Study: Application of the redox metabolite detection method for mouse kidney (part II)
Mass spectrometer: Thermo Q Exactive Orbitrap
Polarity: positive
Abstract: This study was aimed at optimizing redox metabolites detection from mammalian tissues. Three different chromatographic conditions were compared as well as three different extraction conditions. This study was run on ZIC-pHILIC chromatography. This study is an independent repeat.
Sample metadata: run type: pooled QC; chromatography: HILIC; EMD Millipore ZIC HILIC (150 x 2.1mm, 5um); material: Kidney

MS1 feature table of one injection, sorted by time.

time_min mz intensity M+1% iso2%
14.49 313.310 3.2e4 - -
14.52 137.071 3.2e5 - -
14.52 255.097 1.9e5 14 -
14.52 162.907 1.7e5 - -
14.52 218.864 6.6e4 - -
14.52 218.895 5.5e4 - -
14.52 234.134 4.9e4 - -
14.52 218.186 4.8e4 - -
14.52 229.216 4.5e4 - -
14.52 164.128 4.1e4 - -
14.52 230.139 4.0e4 - -
14.52 115.112 3.8e4 - -
14.52 187.133 3.8e4 - -
14.52 489.398 3.8e4 - -
14.52 156.991 3.6e4 - -
14.52 322.295 3.6e4 - -
14.52 123.080 3.6e4 - -
14.52 200.863 3.4e4 - -
14.52 391.961 3.4e4 - -
14.52 137.984 3.3e4 - -
14.52 209.165 3.1e4 - -
14.52 131.070 3.1e4 - -
14.52 173.137 3.1e4 - -
14.52 273.253 3.0e4 - -
14.52 302.869 3.0e4 - -
14.52 154.123 2.9e4 - -
14.54 202.144 3.1e4 - -
14.54 266.955 3.1e4 - -
14.57 175.111 5.4e4 - -
14.57 174.113 3.3e4 - -
14.57 124.041 3.0e4 - -
14.59 238.099 3.3e4 - -
14.62 294.122 3.4e4 - -
14.62 517.430 3.3e4 - -
14.62 448.364 3.1e4 - -
14.64 240.884 4.9e4 - -
14.64 284.149 3.0e4 - -
14.67 184.889 1.5e5 - -
14.67 277.180 5.1e4 - -
14.69 175.127 8.6e4 - -
14.69 224.881 7.6e4 - -
14.69 158.093 5.9e4 - -
14.69 933.406 4.3e4 - -
14.69 252.123 3.7e4 - -
14.72 184.124 5.3e4 - -
14.74 219.083 4.1e4 - -
14.74 191.128 3.0e4 - -
14.77 176.116 2.5e5 - -
14.77 197.101 1.1e5 - -
14.77 70.065 5.0e4 - -
14.79 218.936 3.1e4 - -
14.82 758.222 4.9e4 69 -
14.84 175.111 8.1e4 - -
14.84 130.098 5.9e4 - -
14.84 324.829 3.6e4 - -
14.84 258.857 3.5e4 - -
14.84 175.131 3.2e4 - -
14.84 204.123 3.0e4 - -
14.87 96.957 1.1e5 - -
14.87 217.107 3.5e4 - -
14.87 125.038 3.4e4 - -
14.87 374.857 3.0e4 - -
14.89 257.933 3.1e4 - -
14.89 193.159 3.0e4 - -
14.89 159.065 2.9e4 - -
14.92 262.866 3.3e4 - -
14.94 278.903 3.2e4 - -
14.97 150.027 3.8e4 - -
14.99 237.909 4.8e4 - -
14.99 290.853 3.8e4 - -
14.99 266.955 3.0e4 - -
14.99 370.982 2.9e4 - -
15.07 221.074 3.5e4 - -
15.07 313.310 3.0e4 - -
15.17 256.175 2.9e4 - -
15.19 200.201 3.1e4 - -
15.19 248.186 2.9e4 - -
15.22 262.144 3.2e4 - -
15.24 227.200 3.2e4 - -
15.27 234.149 3.0e4 - -
15.27 210.170 2.9e4 - -
15.29 103.956 3.7e4 - -
15.32 203.143 3.2e4 - -
15.34 195.138 3.5e4 - -
15.34 260.912 3.1e4 - -
15.42 189.135 3.7e4 - -
15.42 159.065 3.1e4 - -
15.44 133.101 3.8e4 - -
15.47 221.932 3.8e4 - -
15.49 125.038 3.6e4 - -
15.49 121.966 3.2e4 - -
15.54 180.940 3.6e4 - -
15.54 457.158 3.5e4 - -
15.54 189.123 3.4e4 - -
15.59 539.164 3.3e4 - -
15.59 173.137 3.2e4 - -
15.62 260.149 3.5e4 - -
15.62 445.120 3.3e4 - -
15.69 220.199 3.1e4 - -
15.74 174.113 3.7e4 - -
